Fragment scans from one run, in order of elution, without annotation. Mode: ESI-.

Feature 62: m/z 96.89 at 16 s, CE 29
(52.69 0.02);(96.71 1.00)

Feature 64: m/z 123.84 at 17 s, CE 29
(61.68 1.00);(78.49 0.04);(79.62 0.73);(103.89 0.03);(104.71 0.04);(123.90 0.32)

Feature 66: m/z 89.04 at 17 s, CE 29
(70.93 0.01);(88.81 1.00)

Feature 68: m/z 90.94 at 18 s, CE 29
(70.94 0.01);(88.79 0.02);(90.71 1.00)

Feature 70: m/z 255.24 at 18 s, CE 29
(88.83 0.04);(112.95 0.06);(154.89 0.04);(161.93 0.07);(183.15 0.03);(192.42 0.05);(195.14 0.04);(211.10 0.24);(228.37 0.04);(231.76 0.05);(237.07 0.74);(240.96 0.04);(242.52 0.06);(255.10 1.00)

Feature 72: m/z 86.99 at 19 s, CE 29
(85.71 0.07);(86.71 1.00)

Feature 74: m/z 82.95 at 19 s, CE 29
(82.03 0.06);(82.66 1.00)

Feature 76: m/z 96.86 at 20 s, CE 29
(52.76 0.04);(96.74 1.00)

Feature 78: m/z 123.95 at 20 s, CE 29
(61.71 1.00);(79.05 0.23);(79.82 0.55);(104.86 0.06);(123.77 0.37)

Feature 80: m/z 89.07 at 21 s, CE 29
(88.00 0.08);(88.75 1.00)

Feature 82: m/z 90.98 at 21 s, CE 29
(72.93 0.01);(88.83 0.01);(90.83 1.00)

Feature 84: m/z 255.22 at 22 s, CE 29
(108.98 0.04);(129.09 0.04);(157.12 0.04);(164.95 0.05);(192.03 0.07);(196.89 0.06);(209.07 0.14);(211.03 0.14);(222.87 0.04);(227.93 0.05);(236.63 0.10);(237.27 0.70);(240.92 0.12);(255.37 1.00)

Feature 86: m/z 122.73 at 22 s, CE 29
(58.73 0.03);(59.72 0.05);(77.80 0.09);(93.87 0.03);(103.79 0.04);(104.91 0.08);(108.01 0.04);(122.78 1.00)

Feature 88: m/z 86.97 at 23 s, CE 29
(85.71 0.07);(86.69 1.00)

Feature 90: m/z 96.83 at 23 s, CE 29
(52.60 0.04);(96.70 1.00)

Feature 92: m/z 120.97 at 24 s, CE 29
(60.64 0.02);(73.90 0.01);(76.84 0.01);(88.90 0.01);(92.03 0.03);(92.89 0.09);(100.80 0.02);(101.89 0.01);(102.70 0.05);(120.76 1.00)

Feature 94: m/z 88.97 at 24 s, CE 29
(74.90 0.01);(88.71 1.00)

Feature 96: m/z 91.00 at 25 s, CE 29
(71.95 0.01);(72.93 0.01);(88.81 0.01);(90.70 1.00)

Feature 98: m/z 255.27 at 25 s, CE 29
(193.26 0.06);(197.07 0.06);(211.00 0.07);(213.08 0.09);(219.04 0.07);(232.23 0.11);(234.07 0.13);(235.96 0.19);(237.12 0.85);(238.08 0.15);(239.20 0.15);(240.22 0.18);(241.14 0.06);(255.21 1.00)

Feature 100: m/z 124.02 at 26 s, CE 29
(61.63 1.00);(79.08 0.24);(79.73 0.69);(103.85 0.04);(104.68 0.08);(123.76 0.32)

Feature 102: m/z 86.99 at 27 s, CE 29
(85.77 0.07);(86.68 1.00)

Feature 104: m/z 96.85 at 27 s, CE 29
(52.75 0.03);(96.62 1.00)

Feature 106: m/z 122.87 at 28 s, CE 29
(58.71 0.06);(77.77 0.08);(81.01 0.01);(103.89 0.07);(104.84 0.09);(122.89 1.00)

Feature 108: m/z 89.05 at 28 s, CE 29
(87.73 0.07);(88.68 1.00)

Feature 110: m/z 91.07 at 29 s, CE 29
(59.99 0.01);(89.17 0.03);(90.75 1.00)

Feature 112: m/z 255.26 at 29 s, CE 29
(98.86 0.05);(161.94 0.02);(180.90 0.02);(195.03 0.03);(210.49 0.09);(211.14 0.11);(212.31 0.05);(232.21 0.08);(234.32 0.05);(236.83 0.33);(237.72 0.13);(238.97 0.04);(241.62 0.02);(255.21 1.00)

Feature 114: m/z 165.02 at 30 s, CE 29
(73.78 0.29);(92.59 0.25);(101.82 1.00);(102.89 0.29);(119.87 0.18);(120.85 0.61);(121.81 0.17);(132.93 0.33);(135.76 0.36);(136.93 0.96);(137.98 0.16);(146.94 0.28);(148.91 0.80);(164.96 0.42)

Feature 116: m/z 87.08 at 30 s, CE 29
(85.99 0.09);(86.68 1.00)

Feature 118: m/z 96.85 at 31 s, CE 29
(52.71 0.03);(96.74 1.00)

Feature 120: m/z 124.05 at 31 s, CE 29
(61.71 1.00);(79.57 0.74);(104.92 0.08);(123.76 0.26)

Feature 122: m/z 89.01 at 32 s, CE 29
(87.99 0.09);(88.84 1.00)

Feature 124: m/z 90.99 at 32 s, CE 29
(88.67 0.01);(90.77 1.00)

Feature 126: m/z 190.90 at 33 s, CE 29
(110.90 1.00);(172.83 0.37)

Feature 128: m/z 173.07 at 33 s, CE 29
(110.74 0.52);(128.72 1.00);(129.95 0.04)

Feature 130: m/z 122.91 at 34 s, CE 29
(76.91 0.01);(77.91 0.06);(79.84 0.02);(90.95 0.01);(93.00 0.02);(94.87 0.01);(100.39 0.11);(102.90 0.01);(103.85 0.05);(105.63 0.02);(107.92 0.02);(113.92 0.02);(122.77 1.00)

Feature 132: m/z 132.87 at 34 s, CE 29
(114.85 0.22);(132.72 1.00)

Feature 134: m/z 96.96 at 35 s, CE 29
(96.78 1.00)

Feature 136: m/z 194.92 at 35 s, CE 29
(96.68 1.00);(132.86 0.05)

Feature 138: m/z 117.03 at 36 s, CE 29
(71.89 0.01);(72.88 0.02);(88.88 0.01);(98.97 0.01);(116.80 1.00)

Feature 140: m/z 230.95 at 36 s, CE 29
(96.70 1.00);(132.98 0.14)

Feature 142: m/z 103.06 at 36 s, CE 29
(58.83 0.03);(88.97 0.08);(102.82 1.00)

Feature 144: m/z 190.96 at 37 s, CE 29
(84.81 0.36);(86.91 0.07);(92.84 0.22);(108.98 0.09);(110.81 1.00);(126.96 0.52);(128.91 0.27);(146.90 0.48);(155.04 0.05);(170.96 0.13);(172.88 0.80);(190.85 0.48)

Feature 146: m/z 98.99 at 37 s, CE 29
(54.81 0.02);(98.62 1.00)

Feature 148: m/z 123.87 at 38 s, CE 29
(61.86 1.00);(79.59 0.74);(123.71 0.99)

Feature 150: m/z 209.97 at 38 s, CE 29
(61.74 0.14);(108.68 0.02);(134.84 0.02);(135.80 0.03);(145.84 0.05);(146.99 0.01);(164.78 0.01);(190.91 0.08);(192.08 0.01);(209.88 1.00)

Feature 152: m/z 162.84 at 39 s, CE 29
(61.81 1.00);(117.69 0.81);(162.75 0.87)

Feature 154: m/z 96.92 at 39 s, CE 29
(52.69 0.03);(96.76 1.00)

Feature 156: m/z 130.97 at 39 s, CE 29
(112.86 0.23);(113.88 0.01);(130.82 1.00)

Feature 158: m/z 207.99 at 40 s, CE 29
(61.78 1.00)

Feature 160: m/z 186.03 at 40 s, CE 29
(90.75 0.16);(91.82 0.27);(92.89 0.24);(115.89 0.16);(116.91 0.13);(121.90 0.15);(122.95 0.16);(124.05 0.55);(146.96 0.46);(148.00 0.52);(148.97 0.14);(165.89 0.31);(166.97 1.00);(167.99 0.75)

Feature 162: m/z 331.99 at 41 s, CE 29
(126.85 0.05);(144.82 1.00)

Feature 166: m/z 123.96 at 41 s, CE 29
(61.77 1.00);(79.02 0.12);(79.70 0.61);(104.90 0.05);(123.68 0.17)

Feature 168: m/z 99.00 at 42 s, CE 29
(54.73 0.02);(98.75 1.00)

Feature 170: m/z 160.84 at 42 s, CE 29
(112.91 0.03);(116.84 1.00)

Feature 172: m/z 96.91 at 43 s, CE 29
(52.72 0.02);(96.69 1.00)

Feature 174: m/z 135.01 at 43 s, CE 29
(74.74 0.05);(88.89 0.05);(90.73 1.00);(116.00 0.04);(116.82 0.15);(134.77 0.78)

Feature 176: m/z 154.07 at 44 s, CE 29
(92.88 0.01);(108.75 0.03);(109.86 0.02);(117.97 0.01);(135.89 0.14);(136.86 0.15);(153.86 1.00)

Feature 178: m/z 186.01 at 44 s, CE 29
(90.90 0.04);(91.84 0.05);(92.95 0.06);(116.00 0.04);(121.91 0.04);(122.93 0.04);(123.90 0.11);(146.12 0.05);(146.93 0.09);(148.02 0.10);(165.92 0.10);(166.93 0.26);(167.91 1.00);(169.01 0.15)

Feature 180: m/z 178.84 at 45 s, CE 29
(88.86 0.09);(118.75 0.10);(134.78 1.00);(142.84 0.17);(148.75 0.04);(160.81 0.28)

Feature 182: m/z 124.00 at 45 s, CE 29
(61.78 0.78);(79.23 0.14);(79.89 0.42);(123.89 1.00)

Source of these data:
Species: Nicotiana tabacum
Method: LC-MS negative ion mode, Thermo LTQ
Strain: White Burley
Material: leaf
Dataset: M-CMV infected Nicotiana tabacum
Repository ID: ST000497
